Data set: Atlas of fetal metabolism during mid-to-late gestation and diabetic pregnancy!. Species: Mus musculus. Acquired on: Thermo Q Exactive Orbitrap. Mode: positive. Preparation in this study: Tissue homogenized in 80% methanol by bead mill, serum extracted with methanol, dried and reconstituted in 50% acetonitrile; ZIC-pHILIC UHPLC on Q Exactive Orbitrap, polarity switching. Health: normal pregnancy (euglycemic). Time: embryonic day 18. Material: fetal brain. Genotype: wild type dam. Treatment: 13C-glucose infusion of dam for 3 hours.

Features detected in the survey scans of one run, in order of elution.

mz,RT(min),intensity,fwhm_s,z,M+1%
124.0036,15.93,7.3e3,267,-,-
450.0081,15.93,6.5e3,191,-,-
198.0161,15.93,6.3e3,89,-,-
445.1628,15.93,5.9e3,41,-,-
123.1166,15.93,5.6e3,299,-,-
212.1260,15.98,4.6e4,21,-,-
259.9616,15.98,6.7e3,183,-,-
545.9964,15.98,6.4e3,142,-,-
143.0698,15.98,5.4e3,176,-,-
277.0869,15.98,4.3e3,27,-,-
212.0775,16.04,1.6e4,51,-,-
300.1933,16.04,6.5e3,169,-,-
454.8676,16.04,5.5e3,124,-,-
352.9698,16.04,4.6e3,62,-,-
130.0648,16.04,4.3e3,41,-,-
419.9129,16.04,4.0e3,20,-,-
212.0578,16.10,3.8e4,34,-,-
212.0521,16.10,1.9e4,41,-,-
212.1378,16.10,1.7e4,14,-,-
437.8969,16.10,7.1e3,124,-,-
280.9826,16.16,8.8e3,257,-,-
370.9804,16.16,8.4e3,247,-,-
239.1480,16.16,6.7e3,179,-,-
200.1719,16.16,5.3e3,17,-,-
118.0817,16.16,5.2e3,285,-,-
153.0501,16.16,4.9e3,34,-,-
136.1117,16.16,4.4e3,27,-,-
162.0700,16.21,7.6e3,208,-,-
112.0505,16.21,5.6e3,51,-,-
445.0533,16.21,4.9e3,17,-,-
91.0541,16.21,4.1e3,34,-,-
275.9769,16.27,6.6e3,142,-,-
536.1625,16.27,5.1e3,34,-,-
251.9770,16.33,1.9e4,194,-,-
212.0649,16.33,1.9e4,27,-,-
216.1588,16.33,6.3e3,243,-,-
297.9588,16.38,3.1e4,225,-,-
375.9357,16.38,1.4e4,216,-,-
432.8849,16.38,6.4e3,247,-,-
240.0470,16.38,5.6e3,24,-,-
135.0800,16.38,5.6e3,106,-,-
155.9896,16.38,5.3e3,120,-,-
200.2004,16.38,5.1e3,183,-,-
251.0534,16.38,4.9e3,51,-,-
314.1778,16.38,4.7e3,62,-,-
354.2832,16.38,4.2e3,21,-,-
452.8788,16.44,7.9e3,135,-,-
257.9663,16.44,6.9e3,159,-,-
154.9898,16.44,5.6e3,17,-,-
159.1011,16.44,5.2e3,34,-,-
124.0434,16.44,5.1e3,41,-,-
230.1740,16.44,4.4e3,34,-,-
128.0815,16.44,4.3e3,17,-,-
197.0162,16.50,7.1e4,212,-,-
198.0003,16.50,3.5e4,215,-,-
250.9931,16.50,2.4e4,202,-,-
325.9591,16.50,7.0e3,187,-,-
331.9428,16.50,5.8e3,75,-,-
212.1789,16.56,1.7e4,10,-,-
304.9355,16.56,5.5e3,195,-,-
96.9574,16.61,1.2e4,305,-,-
342.1684,16.67,5.5e3,176,-,-
273.9588,16.73,4.3e4,208,-,-
346.9803,16.73,2.0e4,191,-,-
174.0003,16.73,1.7e4,204,-,-
233.9667,16.73,1.3e4,184,-,-
247.9818,16.73,1.3e4,190,-,-
403.9360,16.73,9.5e3,184,-,-
373.9433,16.73,8.8e3,173,-,-
260.9965,16.73,7.8e3,219,-,-
203.9929,16.73,7.2e3,184,-,-
311.9434,16.73,6.2e3,128,-,-
223.9792,16.73,6.0e3,120,-,-
232.1898,16.73,5.1e3,208,-,-
253.9657,16.73,4.9e3,45,-,-
150.0261,16.73,4.7e3,31,-,-
156.0021,16.78,8.7e3,148,-,-
279.0920,16.78,4.6e3,14,-,-
239.9631,16.84,1.1e4,288,-,-
337.9392,16.84,7.2e3,183,-,-
274.9927,16.90,2.5e4,205,-,-
351.9357,16.90,2.3e4,194,-,-
269.0032,16.90,9.7e3,152,-,-
136.9458,16.90,6.1e3,264,-,-
216.0473,16.90,5.7e3,134,-,-
174.0128,16.90,4.8e3,34,-,-
198.0068,16.90,4.6e3,31,-,-
143.0391,16.96,1.4e5,257,-,-
122.0061,16.96,5.0e4,305,-,-
212.0569,16.96,2.6e4,34,-,-
212.1080,16.96,1.9e4,100,-,-
173.0163,16.96,1.5e4,190,-,-
378.8989,16.96,1.2e4,194,-,-
157.0279,16.96,1.2e4,325,-,-
277.9563,16.96,8.7e3,219,-,-
245.0190,16.96,8.1e3,184,-,-
199.9792,16.96,7.8e3,159,-,-
180.0860,16.96,6.4e3,250,-,-
193.0011,16.96,6.2e3,45,-,-
220.9185,16.96,6.0e3,76,-,-
199.0138,16.96,4.9e3,35,-,-
137.9834,17.01,3.6e4,308,-,-
221.0162,17.01,1.3e4,278,-,-
212.1162,17.07,1.4e4,35,-,-
223.9853,17.07,9.2e3,274,-,-
154.9897,17.07,7.2e3,55,-,-
282.9717,17.07,5.8e3,130,-,-
360.9005,17.07,4.8e3,21,-,-
122.0962,17.07,4.5e3,113,-,-
120.0234,17.13,1.1e4,193,-,-
180.0022,17.13,7.4e3,148,-,-
81.0174,17.13,5.9e3,127,-,-
281.9693,17.13,5.8e3,103,-,-
536.1626,17.13,5.5e3,52,-,-
187.1071,17.13,4.9e3,86,-,-
88.0581,17.13,4.9e3,79,-,-
226.1790,17.13,4.6e3,65,-,-
219.9702,17.13,4.4e3,62,-,-
212.0110,17.19,3.5e4,55,-,-
359.9205,17.19,9.5e3,190,-,-
144.0425,17.19,6.3e3,183,-,-
142.0513,17.19,6.3e3,236,-,-
216.1951,17.19,5.6e3,107,-,-
112.0505,17.19,4.9e3,41,-,-
137.0244,17.19,3.9e3,28,-,-
300.9219,17.24,1.0e4,197,-,-
90.1109,17.24,7.8e3,267,-,-
190.1432,17.24,6.0e3,243,-,-
421.3200,17.24,4.9e3,72,-,-
122.9696,17.30,7.4e3,254,-,-
102.0130,17.30,7.2e3,194,-,-
321.9112,17.30,5.3e3,58,-,-
299.9548,17.30,5.1e3,86,-,-
161.0495,17.30,4.3e3,41,-,-
219.9820,17.36,3.6e4,222,-,-
212.1787,17.36,2.5e4,52,1,20
374.9017,17.36,1.9e4,208,-,-
178.9680,17.36,1.1e4,138,-,-
196.9662,17.36,1.1e4,162,-,-
378.8723,17.36,7.0e3,65,-,-
294.0547,17.36,5.2e3,69,-,-
238.8974,17.36,5.1e3,34,-,-
432.2358,17.36,5.0e3,38,-,-
189.1225,17.36,4.7e3,28,-,-
189.1479,17.36,4.5e3,24,-,-
296.9247,17.42,2.7e4,176,-,-
199.9953,17.42,2.0e4,204,-,-
418.8912,17.42,1.5e4,201,-,-
274.9428,17.42,1.4e4,215,-,-
340.0274,17.42,9.2e3,298,-,-
356.0044,17.42,7.9e3,240,-,-
167.0462,17.42,6.5e3,169,-,-
314.0479,17.42,5.5e3,148,-,-
222.9455,17.47,7.4e3,162,-,-
261.9448,17.47,7.3e3,281,-,-
305.2502,17.47,4.9e3,131,-,-
438.8381,17.47,4.1e3,31,-,-
195.9821,17.53,2.7e4,187,-,-
212.0719,17.53,1.3e4,34,-,-
215.9727,17.53,1.2e4,194,-,-
260.9109,17.53,7.4e3,131,-,-
180.9034,17.53,5.7e3,27,-,-
100.0244,17.53,5.1e3,113,-,-
136.9494,17.59,1.8e4,225,-,-
212.1151,17.59,1.3e4,69,-,-
215.0755,17.59,8.2e3,305,-,-
258.9274,17.59,6.1e3,41,-,-
120.9721,17.65,6.1e4,298,1,13
340.9142,17.65,1.9e4,151,-,-
422.8630,17.65,1.1e4,96,-,-
384.9036,17.65,6.9e3,141,-,-
278.9267,17.65,6.7e3,76,-,-
204.1590,17.65,5.7e3,232,-,-
244.9330,17.65,5.5e3,31,-,-
100.0394,17.65,4.7e3,62,-,-
166.9743,17.70,1.4e4,340,-,-
306.9271,17.70,9.2e3,69,-,-
78.9560,17.70,5.6e3,201,-,-
95.0397,17.70,5.0e3,48,-,-
162.9285,17.76,3.4e4,229,-,-
203.9550,17.76,3.2e4,288,-,-
198.9611,17.76,1.3e4,62,-,-
298.9206,17.76,8.4e3,97,-,-
161.9982,17.76,7.9e3,222,-,-
380.0196,17.76,6.3e3,55,-,-
200.1717,17.76,5.8e3,100,-,-
240.9295,17.76,4.9e3,27,-,-
150.0261,17.76,4.7e3,52,-,-
256.0578,17.82,4.9e4,263,-,-
218.9478,17.82,3.5e4,66,-,-
340.0395,17.82,1.5e4,55,-,-
262.9372,17.82,1.3e4,62,-,-
126.0523,17.82,1.1e4,176,-,-
218.8946,17.82,8.8e3,274,-,-
244.9015,17.82,7.9e3,45,-,-
524.8552,17.82,7.0e3,34,-,-
200.9501,17.82,6.6e3,45,-,-
284.9259,17.82,6.3e3,34,-,-
242.9089,17.82,5.2e3,17,-,-
186.9434,17.87,1.1e5,55,1,12
202.9209,17.87,7.6e4,55,-,-
164.9295,17.87,4.3e4,62,-,-
296.0501,17.87,2.2e4,55,-,-
212.0326,17.87,2.0e4,256,-,-
362.8960,17.87,1.8e4,55,-,-
406.8856,17.87,1.6e4,58,-,-
264.9324,17.87,1.2e4,45,-,-
280.9102,17.87,8.1e3,45,-,-
252.0240,17.87,6.3e3,27,-,-
224.9403,17.87,5.3e3,31,-,-
146.9250,17.87,5.3e3,20,-,-
384.8778,17.87,5.0e3,34,-,-
229.1986,17.87,4.9e3,31,-,-
110.0600,17.87,4.7e3,24,-,-
226.9355,17.93,8.9e4,41,1,13
140.9710,17.93,6.3e4,80,-,-
268.8921,17.93,4.6e4,41,-,-
212.0115,17.93,3.8e4,34,-,-
212.1257,17.93,3.2e4,38,-,-
228.9500,17.93,2.1e4,86,-,-
184.9606,17.93,1.7e4,76,-,-
328.9088,17.93,1.3e4,41,-,-
284.9189,17.93,1.1e4,41,-,-
204.9220,17.93,8.9e3,38,-,-
450.8488,17.93,6.5e3,27,-,-
528.8274,17.93,5.8e3,34,-,-
292.9068,17.99,6.7e4,27,1,12
206.9426,17.99,4.6e4,48,-,-
180.9633,17.99,3.4e4,41,-,-
250.9320,17.99,2.7e4,38,-,-
226.9034,17.99,2.2e4,27,-,-
186.9112,17.99,1.9e4,38,-,-
362.0214,17.99,1.5e4,48,-,-
402.0139,17.99,1.3e4,27,-,-
306.9010,17.99,8.7e3,20,-,-
424.0216,17.99,8.6e3,27,-,-
480.8181,17.99,6.9e3,14,-,-
484.8932,18.04,5.3e4,27,-,-
358.8782,18.04,4.2e4,24,1,13
398.8708,18.04,3.3e4,24,-,-
464.8423,18.04,2.9e4,24,-,-
312.9059,18.04,2.7e4,24,-,-
308.8844,18.04,2.7e4,31,-,-
374.8554,18.04,1.8e4,27,-,-
530.8121,18.04,1.8e4,21,-,-
356.8955,18.04,1.8e4,24,-,-
414.8477,18.04,1.5e4,24,-,-
266.8957,18.04,1.3e4,24,-,-
440.8767,18.04,9.5e3,34,-,-
546.7910,18.04,9.2e3,17,-,-
168.0431,18.04,8.7e3,235,-,-
294.9215,18.04,6.3e3,17,-,-
159.1011,18.04,5.4e3,41,-,-
72.0812,18.10,3.6e4,298,-,-
378.8776,18.10,2.1e4,31,-,-
636.7774,18.10,1.6e4,14,-,-
286.9271,18.10,1.4e4,24,-,-
570.8074,18.10,1.3e4,20,-,-
135.0800,18.10,4.6e3,41,-,-
158.1646,18.16,1.3e5,69,1,9
212.0143,18.16,1.5e4,27,-,-
444.8491,18.16,1.4e4,31,-,-
527.8844,18.16,1.0e4,35,-,-
484.8416,18.16,6.5e3,21,-,-
196.1171,18.16,6.0e3,217,-,-
508.8445,18.22,3.6e4,31,-,-
895.7818,18.22,2.8e4,24,-,-
946.7919,18.22,1.6e4,28,-,-
604.8057,18.22,8.1e3,14,-,-
128.9470,18.22,8.0e3,24,-,-
875.7716,18.22,8.0e3,17,-,-
220.1767,18.22,6.1e3,159,-,-
537.8719,18.22,6.0e3,17,-,-
139.0289,18.22,5.4e3,51,-,-
122.0961,18.22,5.1e3,24,-,-
340.8803,18.28,1.5e5,35,1,5
89.1076,18.28,1.5e5,316,-,-
632.8446,18.28,1.2e5,31,1,10
716.8263,18.28,1.2e5,28,1,10
402.8805,18.28,1.1e5,35,-,-
486.8626,18.28,9.8e4,31,1,7
800.8084,18.28,9.8e4,24,1,15
446.8442,18.28,7.6e4,31,-,-
570.8445,18.28,7.5e4,31,-,-
884.7907,18.28,7.5e4,24,1,14
738.8079,18.28,4.7e4,24,-,-
968.7728,18.28,4.5e4,24,1,16
663.8446,18.28,4.3e4,28,-,-
842.7996,18.28,3.9e4,24,1,18
727.8171,18.28,3.8e4,24,-,-
621.8537,18.28,3.8e4,24,-,-
822.7903,18.28,3.6e4,24,-,-
685.8264,18.28,3.6e4,24,-,-
906.7724,18.28,3.5e4,24,-,-
769.8083,18.28,3.4e4,24,-,-
442.8987,18.28,3.4e4,35,-,-
552.8082,18.28,2.6e4,31,-,-
937.7729,18.28,2.5e4,21,-,-
873.7998,18.28,1.9e4,21,-,-
696.8178,18.28,1.9e4,24,-,-
831.8091,18.28,1.8e4,21,-,-
579.8627,18.28,1.7e4,28,-,-
862.8098,18.28,1.6e4,28,-,-
864.7805,18.28,1.6e4,21,-,-
760.7899,18.28,1.5e4,28,-,-
612.8350,18.28,1.5e4,24,-,-
782.7724,18.28,1.4e4,28,-,-
990.7545,18.28,1.3e4,24,-,-
665.8165,18.28,1.3e4,21,-,-
844.7710,18.28,1.2e4,17,-,-
633.3460,18.28,1.2e4,17,2,109
707.8083,18.28,1.1e4,21,-,-
623.8254,18.28,1.1e4,17,-,-
885.2924,18.28,1.0e4,17,2,98
675.3372,18.28,1.0e4,17,2,72
528.8533,18.28,1.0e4,21,-,-
658.7717,18.28,9.4e3,17,-,-
581.8348,18.28,9.2e3,17,-,-
917.7633,18.28,8.9e3,17,-,-
728.3188,18.28,8.6e3,14,-,-
539.8437,18.28,8.5e3,17,-,-
720.7729,18.28,8.3e3,21,-,-
833.7807,18.28,8.1e3,14,-,-
749.7990,18.28,7.5e3,17,-,-
591.3552,18.28,7.3e3,14,-,-
497.8534,18.28,6.9e3,17,-,-
380.8985,18.33,1.7e5,35,1,5
526.8809,18.33,1.5e5,35,-,-
548.8627,18.33,1.1e5,31,1,8
424.8624,18.33,8.4e4,31,-,-
464.8807,18.33,8.2e4,31,-,-
380.8728,18.33,7.9e4,35,-,-
654.8264,18.33,6.7e4,28,-,-
610.8626,18.33,6.0e4,31,-,-
694.8445,18.33,5.4e4,31,-,-
674.8354,18.33,5.4e4,24,1,14
758.8174,18.33,5.1e4,24,-,-
676.8080,18.33,4.6e4,31,-,-
705.8356,18.33,4.1e4,24,-,-
592.8261,18.33,3.7e4,31,-,-
590.8533,18.33,3.7e4,28,-,-
778.8267,18.33,3.6e4,31,-,-
926.7816,18.33,3.4e4,21,-,-
643.8354,18.33,3.4e4,24,-,-
853.7901,18.33,3.2e4,24,-,-
811.7990,18.33,3.1e4,24,-,-
208.9377,18.33,3.1e4,38,-,-
261.1198,18.33,3.0e4,323,-,-
142.0050,18.33,3.0e4,103,-,-
601.8442,18.33,2.9e4,24,-,-
747.8264,18.33,2.8e4,24,-,-
698.7905,18.33,2.7e4,31,-,-
486.8365,18.33,2.6e4,28,-,-
614.8092,18.33,2.5e4,31,-,-
789.8178,18.33,2.3e4,21,-,-
216.0656,18.33,1.8e4,76,-,-
979.7636,18.33,1.7e4,17,-,-
559.8536,18.33,1.7e4,24,-,-
780.7990,18.33,1.7e4,21,-,-
358.8911,18.33,1.6e4,28,-,-
147.9975,18.33,1.6e4,24,-,-
915.7918,18.33,1.5e4,17,-,-
948.7617,18.33,1.4e4,17,-,-
405.1977,18.33,1.3e4,69,-,-
257.0983,18.33,1.2e4,42,-,-
928.7541,18.33,1.2e4,21,-,-
717.3279,18.33,1.1e4,21,2,112
759.3186,18.33,1.1e4,17,-,-
165.0115,18.33,1.1e4,28,-,-
801.3097,18.33,1.0e4,17,2,140
843.3013,18.33,1.0e4,17,2,70
791.7895,18.33,9.9e3,17,-,-
686.3278,18.33,8.7e3,14,-,-
706.3365,18.33,8.7e3,14,-,-
664.3461,18.33,8.2e3,17,-,-
804.7533,18.33,6.8e3,21,-,-
118.0053,18.33,5.3e3,38,-,-
88.0580,18.33,5.3e3,28,-,-
274.9348,18.39,1.6e5,28,-,-
358.9167,18.39,1.0e5,35,-,-
212.9349,18.39,6.6e4,24,-,-
252.9271,18.39,6.4e4,31,-,-
105.0423,18.39,2.4e4,28,-,-
530.8286,18.39,2.1e4,28,-,-
636.7904,18.39,1.5e4,24,-,-
143.9842,18.39,1.0e4,31,-,-
927.2837,18.39,9.8e3,17,-,-
168.9378,18.39,9.5e3,24,-,-
168.9212,18.39,7.5e3,28,-,-
128.9479,18.45,1.7e4,17,-,-
724.8125,18.45,1.6e4,17,-,-
766.8041,18.45,1.6e4,14,-,-
850.7863,18.45,1.4e4,17,-,-
735.8036,18.45,1.3e4,24,-,-
861.7758,18.45,1.2e4,24,-,-
808.7953,18.45,1.2e4,14,-,-
651.8226,18.45,1.2e4,17,-,-
168.9695,18.45,1.1e4,31,-,-
819.7858,18.45,1.1e4,17,-,-
777.7951,18.45,1.1e4,24,-,-
